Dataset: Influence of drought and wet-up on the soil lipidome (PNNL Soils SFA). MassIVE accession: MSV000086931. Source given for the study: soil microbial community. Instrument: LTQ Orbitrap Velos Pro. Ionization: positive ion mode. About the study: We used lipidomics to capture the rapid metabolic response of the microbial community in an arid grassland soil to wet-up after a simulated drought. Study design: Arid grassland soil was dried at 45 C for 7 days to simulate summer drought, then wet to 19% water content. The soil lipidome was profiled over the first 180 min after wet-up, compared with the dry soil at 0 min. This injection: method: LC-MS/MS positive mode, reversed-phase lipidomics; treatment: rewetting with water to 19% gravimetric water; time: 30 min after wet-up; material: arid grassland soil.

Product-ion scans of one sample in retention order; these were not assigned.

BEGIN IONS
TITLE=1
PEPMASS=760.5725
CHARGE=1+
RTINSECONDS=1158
124.9994 2
129.1019 7
184.0730 100
185.0766 23
186.0773 9
236.1490 1
254.1163 1
375.3356 2
393.3469 4
411.3569 2
482.3841 1
487.3195 1
496.3625 3
498.3781 2
500.3943 5
505.3302 1
518.3608 3
536.3717 5
END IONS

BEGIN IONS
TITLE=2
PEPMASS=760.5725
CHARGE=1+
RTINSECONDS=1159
184.0398 100
185.0131 28
185.9951 9
393.3837 22
411.4918 9
478.4024 6
480.3848 4
482.4645 7
496.3469 16
498.4603 7
500.4283 26
518.3992 16
536.4257 55
635.6056 36
684.6779 4
702.6768 10
741.6692 4
742.7042 23
END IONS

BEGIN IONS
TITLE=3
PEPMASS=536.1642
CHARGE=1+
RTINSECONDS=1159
147.0655 22
149.0447 28
221.0842 12
223.0633 8
239.0944 2
262.2526 5
263.2558 5
264.2691 2
265.2714 3
281.0506 100
299.0613 37
326.9653 14
341.0175 16
344.9761 8
355.0698 2
359.0278 6
415.0360 39
503.1062 2
END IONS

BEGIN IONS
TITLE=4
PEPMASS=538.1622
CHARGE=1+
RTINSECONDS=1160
147.0653 37
149.0445 44
149.0620 11
151.0411 12
221.0840 13
223.0679 11
281.0504 88
282.0508 37
283.0476 100
299.0610 28
300.0618 15
301.0583 37
328.9623 18
341.0170 9
343.0150 20
346.9738 10
416.0350 10
417.0341 66
END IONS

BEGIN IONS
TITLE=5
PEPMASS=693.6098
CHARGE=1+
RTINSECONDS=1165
116.0703 8
184.0732 7
185.0769 2
350.2684 22
351.2718 7
352.2843 8
353.2874 2
366.2999 6
367.3029 2
368.2790 1
380.3157 6
381.3185 2
409.3420 5
410.3448 2
411.3572 2
425.3730 2
439.3892 1
693.6134 100
END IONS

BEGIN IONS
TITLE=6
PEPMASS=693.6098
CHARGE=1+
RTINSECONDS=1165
184.1016 8
350.3582 100
351.3550 19
352.3735 36
353.3495 8
366.3974 37
367.3995 9
368.3682 7
380.3896 34
381.4193 7
409.4190 22
410.5042 6
411.4864 8
425.4996 8
439.4853 8
634.6633 11
635.7057 4
676.8075 15
END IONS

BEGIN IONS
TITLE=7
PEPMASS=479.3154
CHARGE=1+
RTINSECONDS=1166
268.3111 2
269.2267 2
338.3222 2
339.2907 3
367.4276 3
380.3810 2
394.7139 4
408.4287 12
409.4294 3
433.3535 2
437.4242 2
443.4425 16
447.3677 76
451.3772 3
460.4016 9
461.4121 100
462.4220 14
465.3490 10
END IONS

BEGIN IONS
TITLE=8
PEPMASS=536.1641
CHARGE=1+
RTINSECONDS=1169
147.0654 23
149.0446 28
167.0549 2
221.0841 12
223.0630 8
262.2524 4
263.2557 5
264.2686 4
281.0504 100
299.0611 38
326.9652 13
341.0172 15
343.1891 2
344.9758 9
355.0699 2
359.0279 5
415.0359 40
503.1067 2
END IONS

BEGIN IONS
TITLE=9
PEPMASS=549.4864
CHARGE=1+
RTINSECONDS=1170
123.0741 4
135.0861 5
219.1215 6
237.1729 25
239.1945 14
293.3178 7
341.2004 14
345.1900 5
357.1741 11
413.3585 12
425.2968 16
475.4609 7
479.3616 5
481.3190 100
493.3896 7
530.7181 12
531.5264 65
532.4888 6
END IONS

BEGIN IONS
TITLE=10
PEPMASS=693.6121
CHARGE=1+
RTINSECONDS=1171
116.0703 4
152.0564 1
184.0731 16
185.0766 2
235.2054 1
350.2682 21
352.2842 2
366.2999 2
368.2791 1
380.3154 4
409.3419 5
425.3740 1
439.3893 1
693.6130 100
END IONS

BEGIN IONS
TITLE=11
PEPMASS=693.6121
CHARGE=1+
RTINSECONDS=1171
184.0701 20
350.2410 100
351.2589 13
352.3001 11
366.2435 14
368.2505 6
380.2993 24
381.3167 3
409.3366 20
410.3670 3
411.3042 3
425.3516 3
439.4910 4
538.4994 11
552.5751 8
634.6138 8
674.6542 5
675.6555 16
END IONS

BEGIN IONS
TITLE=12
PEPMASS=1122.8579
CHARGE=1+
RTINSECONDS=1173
540.2864 4
558.4260 7
559.2937 9
651.7102 4
669.6809 28
687.6760 47
701.7058 6
719.6214 100
720.4071 6
733.8994 5
751.1524 12
751.7576 50
752.4080 5
765.8140 10
783.6288 48
784.2986 6
1087.3195 5
1104.9070 26
END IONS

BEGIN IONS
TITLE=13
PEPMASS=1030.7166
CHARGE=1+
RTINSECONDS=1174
232.0613 2
336.0708 23
354.1054 8
364.0718 2
468.1926 100
486.1718 37
720.7104 3
738.6694 10
770.4932 12
880.7856 5
892.5992 16
894.6263 13
898.6750 23
926.8429 2
994.7789 2
998.8142 2
1012.7454 34
1013.8157 3
END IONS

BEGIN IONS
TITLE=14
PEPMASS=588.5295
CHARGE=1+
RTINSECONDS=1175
191.2465 1
243.1895 1
283.3271 2
302.2746 1
328.3517 1
342.2927 2
352.3406 1
360.2459 2
378.2995 2
422.3251 1
475.4612 5
493.5244 2
534.5064 13
552.5472 31
569.6001 11
570.5284 100
571.2763 4
END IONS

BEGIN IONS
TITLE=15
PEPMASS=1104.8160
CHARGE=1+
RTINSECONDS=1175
1104.1498 25
1104.9585 100
END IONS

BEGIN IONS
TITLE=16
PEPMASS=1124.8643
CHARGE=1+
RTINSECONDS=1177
671.7462 18
688.7592 24
689.6845 41
719.8030 27
720.7549 33
721.8423 80
751.6873 16
752.7381 25
753.8578 44
783.9807 23
785.1481 37
785.9331 45
813.5849 13
1080.9742 12
1088.9333 40
1089.9586 10
1106.4176 11
1107.0671 100
END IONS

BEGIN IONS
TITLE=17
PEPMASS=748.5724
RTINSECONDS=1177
184.0731 100
185.0767 25
186.0773 10
486.3782 1
498.3779 1
688.6422 2
706.6523 5
END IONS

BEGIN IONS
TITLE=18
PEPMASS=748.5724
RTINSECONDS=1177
184.0214 100
185.0066 30
186.0112 12
425.4583 3
468.4075 6
480.4060 5
484.5161 3
486.4249 10
498.3651 10
568.5980 6
586.5940 6
593.6774 12
688.7916 6
705.7049 4
706.7269 36
712.7269 3
729.7554 9
730.6815 51
END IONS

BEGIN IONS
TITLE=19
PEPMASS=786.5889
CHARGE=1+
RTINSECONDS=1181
183.9474 100
184.9411 29
185.9423 11
504.4253 1
505.3102 1
518.4904 1
522.3868 2
524.3555 2
530.4578 1
651.5049 2
723.6749 1
726.5063 1
750.6334 5
754.6666 1
768.6517 18
769.6039 1
END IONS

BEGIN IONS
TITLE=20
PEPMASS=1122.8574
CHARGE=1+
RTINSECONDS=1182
558.4110 20
559.4003 30
643.3971 12
661.6376 45
669.6404 22
687.8123 24
718.7591 8
719.6734 100
720.4568 10
733.6922 14
751.5934 65
754.8149 8
765.7008 9
783.7480 56
1087.0006 13
1088.1221 8
1104.9196 50
1106.0062 9
END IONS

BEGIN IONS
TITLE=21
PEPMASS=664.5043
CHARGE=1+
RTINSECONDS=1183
136.0615 100
137.0649 25
138.0680 1
664.5043 42
END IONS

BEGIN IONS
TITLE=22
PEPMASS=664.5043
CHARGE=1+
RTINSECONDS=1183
135.9666 100
136.9716 42
282.2783 4
298.2842 3
300.3668 3
365.3178 5
366.3642 4
383.3031 6
455.4265 4
456.4988 5
509.6213 4
528.3329 3
591.4636 12
607.5632 3
608.4358 13
628.7262 10
645.5310 10
646.7121 68
END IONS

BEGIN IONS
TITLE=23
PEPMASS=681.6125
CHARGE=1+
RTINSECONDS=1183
338.2502 27
339.2462 2
351.3052 1
352.2923 1
356.3172 2
366.3098 3
380.3239 2
397.3247 6
425.4216 1
622.6239 1
645.6938 2
662.6700 3
663.6673 8
681.6110 100
END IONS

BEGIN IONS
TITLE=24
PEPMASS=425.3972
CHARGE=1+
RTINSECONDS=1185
95.1242 12
97.0794 10
109.1101 11
111.0864 11
123.1392 11
125.0696 6
137.1052 9
139.1515 2
221.2236 3
243.2731 2
271.2446 4
285.1905 3
333.3538 17
349.3835 6
351.4021 21
369.3834 100
389.3664 3
407.3585 28
END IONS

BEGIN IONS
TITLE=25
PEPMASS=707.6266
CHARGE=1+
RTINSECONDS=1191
184.0345 19
185.1060 2
338.3736 2
366.3435 100
367.3387 7
377.3446 2
378.3990 2
384.3192 7
425.3997 23
426.4467 2
566.6585 3
648.6561 5
688.7823 4
689.7449 9
END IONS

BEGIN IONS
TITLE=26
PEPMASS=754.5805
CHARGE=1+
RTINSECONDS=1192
97.1005 3
104.1067 6
169.0295 3
184.0728 100
313.0411 2
326.3402 7
354.3642 2
460.3734 3
538.7083 3
574.5231 3
613.5201 6
659.4340 2
704.6534 8
718.6740 10
722.6656 28
723.1981 2
730.0021 2
736.6799 48
END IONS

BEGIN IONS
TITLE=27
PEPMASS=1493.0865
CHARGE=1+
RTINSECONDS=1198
1317.2288 100
1318.2271 93
END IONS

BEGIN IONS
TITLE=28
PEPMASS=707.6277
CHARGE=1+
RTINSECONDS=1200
165.9933 10
184.0813 3
366.2865 100
367.2667 16
377.2882 11
378.3094 9
384.2910 6
395.3301 6
406.3249 8
425.4047 22
426.3959 5
437.4846 2
552.5712 2
566.6102 3
648.6475 4
649.5620 2
688.6911 2
689.6398 11
END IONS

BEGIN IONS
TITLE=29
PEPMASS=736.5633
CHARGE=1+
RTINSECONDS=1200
184.0389 13
276.3018 8
280.2363 6
368.4223 23
369.4416 12
394.3780 10
454.4125 35
472.3994 79
473.4216 14
482.4415 34
483.4627 6
500.4437 98
501.4504 18
538.5844 59
556.5771 100
558.5605 21
574.5764 39
718.6923 10
END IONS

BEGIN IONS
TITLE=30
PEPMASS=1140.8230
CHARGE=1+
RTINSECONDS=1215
512.4772 1
530.3860 1
592.4733 5
625.4429 6
643.4324 49
644.4210 1
661.4553 100
662.0901 3
662.7160 1
679.4836 2
957.8830 1
975.8826 4
1104.9543 1
1122.9144 22
END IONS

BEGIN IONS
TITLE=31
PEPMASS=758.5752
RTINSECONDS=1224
160.0396 1
169.9104 4
184.0220 10
188.0723 3
205.9856 100
456.2730 6
490.4453 1
530.3214 6
535.5431 6
589.6637 6
603.6274 3
671.5569 3
698.6443 2
712.6652 3
722.6485 2
739.8637 6
740.6930 13
741.6138 2
END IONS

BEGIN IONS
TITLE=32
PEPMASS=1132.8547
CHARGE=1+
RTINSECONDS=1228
427.4801 1
478.3712 3
496.3220 2
558.3864 5
591.5032 6
609.4335 43
627.4646 100
645.5128 3
902.7864 1
920.8016 1
983.8893 2
1001.9279 5
1019.7414 2
1097.0273 1
1114.9343 25
1115.9792 1
END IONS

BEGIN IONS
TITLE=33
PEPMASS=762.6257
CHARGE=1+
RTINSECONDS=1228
184.0471 11
185.0538 2
236.2021 3
480.4258 31
481.5605 5
482.4606 34
483.4469 3
498.4727 70
499.5024 8
500.4697 100
501.4429 9
607.6251 4
702.7932 2
719.8022 5
720.7595 10
726.7824 1
743.7722 7
744.7670 13
END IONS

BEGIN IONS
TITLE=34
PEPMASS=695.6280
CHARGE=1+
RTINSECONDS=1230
338.3033 8
366.3278 100
367.2983 9
384.3423 7
394.3788 17
395.3656 2
425.4342 21
439.4734 3
453.4066 5
524.5661 2
554.5992 3
636.6541 6
637.5942 2
651.8022 2
659.7075 5
676.7621 15
677.7114 38
678.6670 3
END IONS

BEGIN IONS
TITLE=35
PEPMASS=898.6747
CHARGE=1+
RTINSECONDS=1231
232.1048 4
318.2492 2
336.1529 100
336.9682 1
354.1752 43
720.7094 2
738.7403 1
818.8373 2
862.8960 1
880.7188 16
END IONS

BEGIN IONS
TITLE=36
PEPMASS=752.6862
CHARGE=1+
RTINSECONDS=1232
380.3843 2
425.4179 17
442.4709 1
495.4320 8
717.7581 29
734.2238 2
735.0900 17
735.7500 100
736.5485 2
END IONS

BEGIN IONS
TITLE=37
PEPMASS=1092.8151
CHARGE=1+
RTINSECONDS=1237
1091.8186 11
1092.1978 1
1092.2969 1
1092.3896 1
1092.8149 100
1093.2290 1
END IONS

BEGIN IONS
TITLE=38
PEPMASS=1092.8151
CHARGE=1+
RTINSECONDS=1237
1092.2645 83
1092.9281 100
END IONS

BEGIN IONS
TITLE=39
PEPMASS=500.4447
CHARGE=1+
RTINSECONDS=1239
149.1241 6
163.1789 7
177.1464 4
191.1782 10
217.1090 5
231.1823 6
245.2044 4
255.1483 5
259.2555 4
273.1714 7
290.2904 5
435.3733 5
447.4600 7
455.3858 28
464.4131 11
465.4568 6
482.3775 100
483.3936 13
END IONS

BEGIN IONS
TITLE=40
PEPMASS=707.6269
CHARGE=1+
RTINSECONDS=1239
184.0188 8
352.2961 7
366.3345 100
367.3171 8
384.3423 4
411.4607 2
425.4046 22
426.3697 2
551.5872 3
552.6096 14
566.6214 2
648.5380 5
688.7242 6
689.6893 16
END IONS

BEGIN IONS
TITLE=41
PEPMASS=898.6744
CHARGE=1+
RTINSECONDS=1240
232.0394 4
304.1976 1
318.1836 2
336.1350 100
336.9626 1
354.1260 44
607.3673 5
648.6060 1
720.7307 2
818.9904 1
862.6943 1
880.7262 21
881.6126 2
END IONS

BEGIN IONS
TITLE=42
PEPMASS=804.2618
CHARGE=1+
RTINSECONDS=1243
207.0611 2
237.0703 17
311.1151 3
355.1066 1
371.1343 2
385.1182 1
459.2478 2
533.2520 3
753.8560 4
755.2504 100
755.9199 2
785.8280 4
786.7162 5
END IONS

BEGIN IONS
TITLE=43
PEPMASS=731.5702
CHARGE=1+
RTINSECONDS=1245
184.0232 3
572.6213 9
576.6065 3
589.8636 7
590.6133 100
591.2819 2
670.5989 1
712.8838 11
713.6310 31
714.4528 1
END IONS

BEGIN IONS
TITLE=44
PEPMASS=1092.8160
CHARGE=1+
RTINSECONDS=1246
1092.1826 31
1092.9053 100
END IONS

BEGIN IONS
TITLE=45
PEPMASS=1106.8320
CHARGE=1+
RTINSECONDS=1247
1105.8341 19
1106.1257 1
1106.2340 1
1106.3422 1
1106.8325 100
1107.2346 1
END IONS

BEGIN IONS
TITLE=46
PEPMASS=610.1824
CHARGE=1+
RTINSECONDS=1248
147.0655 8
149.0447 10
207.0322 1
221.0842 33
225.0428 2
239.0946 5
266.9988 17
281.0507 24
285.0092 14
299.0613 9
326.9653 4
341.0177 1
344.9763 2
355.0695 100
400.9843 16
415.0360 10
418.9944 3
489.0551 2
END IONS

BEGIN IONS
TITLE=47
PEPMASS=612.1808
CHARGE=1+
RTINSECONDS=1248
147.0654 10
149.0446 14
221.0840 37
222.0843 11
223.0805 15
266.9985 16
268.9956 12
281.0505 20
282.0511 8
283.0475 15
285.0090 12
287.0061 10
299.0609 7
355.0694 62
356.0701 38
357.0671 100
402.9818 19
417.0341 12
END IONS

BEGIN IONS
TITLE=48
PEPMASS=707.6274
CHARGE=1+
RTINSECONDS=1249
184.0130 6
338.3882 5
366.3484 100
367.3298 16
384.3145 4
425.4246 23
426.4255 4
552.6330 7
566.5948 7
648.5644 5
688.8286 3
689.8064 10
690.7338 2
END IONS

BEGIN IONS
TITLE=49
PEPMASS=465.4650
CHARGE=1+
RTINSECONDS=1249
109.1361 4
123.0368 5
135.0940 2
137.1544 4
149.1154 2
163.1098 2
277.1778 3
319.3540 3
333.3488 2
377.4482 2
381.3054 2
395.3960 3
405.3445 4
409.2491 2
429.4362 35
447.4095 100
448.4961 6
456.0308 2
END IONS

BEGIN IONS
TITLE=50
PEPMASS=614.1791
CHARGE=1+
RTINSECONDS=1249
147.0653 11
149.0445 12
221.0838 24
222.0842 14
223.0805 29
266.9982 9
268.9957 17
281.0507 10
283.0475 22
287.0061 12
355.0693 21
356.0699 26
357.0669 100
358.0671 43
359.0648 59
402.9814 13
404.9791 14
419.0318 11
END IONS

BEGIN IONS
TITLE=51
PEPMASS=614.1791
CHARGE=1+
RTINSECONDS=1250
221.0897 4
223.0390 4
269.0293 2
281.0973 2
283.0357 6
284.0462 2
355.0684 18
356.0877 26
357.0771 100
358.0728 43
359.0561 66
373.0913 4
374.0916 3
375.1024 5
417.1273 2
493.0632 2
581.1072 13
597.2167 6
END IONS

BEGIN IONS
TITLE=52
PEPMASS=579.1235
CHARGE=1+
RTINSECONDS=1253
221.1246 43
222.0654 15
223.0877 18
281.1482 20
282.1314 11
283.0636 18
315.3914 8
355.1266 28
356.2304 21
357.0535 44
415.0949 13
416.0357 19
417.0941 42
490.0514 8
491.0934 30
511.2719 7
560.6190 100
561.5067 50
END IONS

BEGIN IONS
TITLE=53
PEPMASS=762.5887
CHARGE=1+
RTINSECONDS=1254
183.9916 100
184.9900 21
185.9971 7
480.3756 3
482.3859 3
498.4103 5
500.4993 6
524.3929 1
744.6987 4
END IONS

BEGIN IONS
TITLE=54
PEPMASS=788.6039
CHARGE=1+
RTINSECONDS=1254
183.9602 100
184.9769 28
185.9986 11
505.3624 2
506.3127 1
523.4196 2
524.4265 1
564.4390 1
663.7661 1
770.7709 8
END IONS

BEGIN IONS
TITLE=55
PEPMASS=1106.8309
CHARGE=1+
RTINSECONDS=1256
1106.2024 65
1106.9705 100
END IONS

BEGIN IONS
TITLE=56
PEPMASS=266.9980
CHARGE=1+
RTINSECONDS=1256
250.9673 12
266.9987 100
END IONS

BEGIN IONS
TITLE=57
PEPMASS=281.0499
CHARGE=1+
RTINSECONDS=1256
95.0254 3
123.1462 3
125.1019 16
138.8179 4
143.1624 6
154.1925 2
156.0381 5
165.1204 6
183.0518 4
221.2273 13
224.2078 4
245.0687 28
246.2345 6
249.0540 3
262.0230 26
263.1767 100
264.3081 19
267.0188 28
END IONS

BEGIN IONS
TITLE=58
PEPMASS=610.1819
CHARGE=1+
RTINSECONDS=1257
147.0655 8
149.0447 10
207.0320 1
221.0841 33
225.0428 1
239.0946 5
266.9987 17
281.0506 23
285.0090 13
299.0612 9
326.9653 4
341.0175 1
344.9763 2
355.0694 100
400.9841 16
415.0359 10
418.9948 3
489.0548 2
END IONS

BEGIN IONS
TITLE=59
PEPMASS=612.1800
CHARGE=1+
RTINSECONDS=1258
147.0652 14
149.0446 15
221.0839 39
222.0844 11
223.0803 17
266.9984 16
268.9957 14
281.0504 21
282.0511 8
283.0478 16
285.0087 14
287.0059 9
299.0609 8
355.0692 68
356.0697 38
357.0670 100
402.9814 20
417.0339 12
END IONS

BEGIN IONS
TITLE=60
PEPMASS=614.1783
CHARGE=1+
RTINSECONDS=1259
147.0655 14
149.0445 12
221.0842 24
222.0849 12
223.0807 30
268.9955 15
281.0504 10
283.0477 21
287.0063 15
301.0583 10
355.0692 20
356.0698 27
357.0670 100
358.0671 42
359.0651 55
402.9812 13
404.9799 13
419.0320 11
END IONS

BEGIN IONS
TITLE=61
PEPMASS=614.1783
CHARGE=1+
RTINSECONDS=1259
221.0669 4
223.0394 5
269.0363 3
281.0396 3
283.0031 6
284.0683 2
284.9413 2
355.0223 20
356.0272 28
357.0027 100
358.0279 49
359.0217 69
373.0821 5
374.0876 3
375.0292 6
581.1743 12
595.9415 3
597.0248 8
END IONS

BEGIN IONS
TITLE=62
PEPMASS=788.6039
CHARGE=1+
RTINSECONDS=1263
183.9864 100
184.9771 30
185.9976 12
505.3727 1
506.4447 1
523.4365 1
524.4225 2
770.7217 5
END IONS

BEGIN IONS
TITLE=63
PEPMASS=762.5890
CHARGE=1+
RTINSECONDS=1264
184.0080 100
184.9894 24
186.0211 9
478.3813 2
480.4533 2
482.3912 2
484.4008 1
496.3630 2
498.4796 5
500.4349 4
502.4414 6
523.5300 1
582.6457 1
600.6683 3
621.6415 1
743.8192 2
744.7155 10
745.7120 1
END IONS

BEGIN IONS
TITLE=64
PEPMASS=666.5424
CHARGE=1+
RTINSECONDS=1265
269.2032 2
333.3436 2
351.2833 23
352.2946 9
365.3210 8
366.3188 3
369.3187 9
370.2880 5
383.3353 4
384.3040 3
391.3530 2
392.3515 2
401.3509 2
593.4865 56
630.6288 4
647.6351 35
648.6169 100
649.5936 2
END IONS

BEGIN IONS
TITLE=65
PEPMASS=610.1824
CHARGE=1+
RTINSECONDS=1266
147.0653 8
149.0445 10
221.0839 33
225.0425 1
239.0943 6
266.9985 17
281.0503 23
285.0088 13
299.0609 8
326.9647 4
341.0169 1
344.9757 2
355.0692 100
400.9839 15
415.0356 9
418.9940 2
489.0542 2
END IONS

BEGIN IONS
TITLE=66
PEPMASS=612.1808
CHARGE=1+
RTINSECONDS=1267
147.0652 12
149.0445 13
221.0838 35
222.0838 12
223.0800 14
266.9983 14
267.9983 7
268.9956 12
281.0501 18
282.0502 8
283.0476 18
285.0090 11
287.0055 11
355.0692 64
356.0696 35
357.0668 100
402.9815 18
417.0333 10
END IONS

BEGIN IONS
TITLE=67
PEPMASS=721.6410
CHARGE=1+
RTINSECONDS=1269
184.0511 24
185.0738 2
352.3234 8
366.4229 4
380.3898 100
381.3672 8
398.3308 6
439.4488 21
440.4570 2
565.6735 3
566.6235 6
662.7014 5
702.7474 3
703.7224 6
END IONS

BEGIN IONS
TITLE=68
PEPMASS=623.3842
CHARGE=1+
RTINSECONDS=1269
511.3206 12
567.3718 100
568.0566 3
604.8307 1
605.6395 6
606.6298 21
END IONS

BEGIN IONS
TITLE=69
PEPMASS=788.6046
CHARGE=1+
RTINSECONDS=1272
183.9942 100
184.9738 30
185.9889 11
421.4465 2
439.4929 1
506.4116 2
524.3491 1
564.5357 7
663.6839 3
770.7288 7
END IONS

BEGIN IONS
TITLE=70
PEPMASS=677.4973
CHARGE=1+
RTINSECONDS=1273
150.9982 100
379.3560 1
421.4515 1
423.3849 1
527.5585 1
536.5179 4
633.6129 1
634.6830 1
641.6742 2
658.6723 8
659.5825 13
660.6000 2
END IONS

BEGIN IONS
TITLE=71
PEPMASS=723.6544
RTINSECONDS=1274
380.4689 86
381.4312 100
382.3969 7
393.4421 4
398.4444 5
399.4642 6
411.4766 4
439.4989 16
663.8019 6
705.9507 3
END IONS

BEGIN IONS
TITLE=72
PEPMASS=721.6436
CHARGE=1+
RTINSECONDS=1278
366.3050 3
378.3692 2
380.3452 100
381.3163 18
398.4136 6
439.3821 21
440.4014 4
566.5620 2
662.6776 4
END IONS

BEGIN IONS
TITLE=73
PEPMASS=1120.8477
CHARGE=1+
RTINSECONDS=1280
143.0701 2
1120.8459 100
END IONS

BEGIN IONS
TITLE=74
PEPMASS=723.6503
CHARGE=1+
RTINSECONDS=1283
116.0703 9
117.0736 2
265.2521 2
266.2555 1
366.3000 1
367.3026 1
379.3037 1
380.3154 31
381.3185 40
382.3214 7
398.3260 2
399.3293 2
411.3563 1
439.3887 6
440.3922 10
441.3949 2
723.6503 100
END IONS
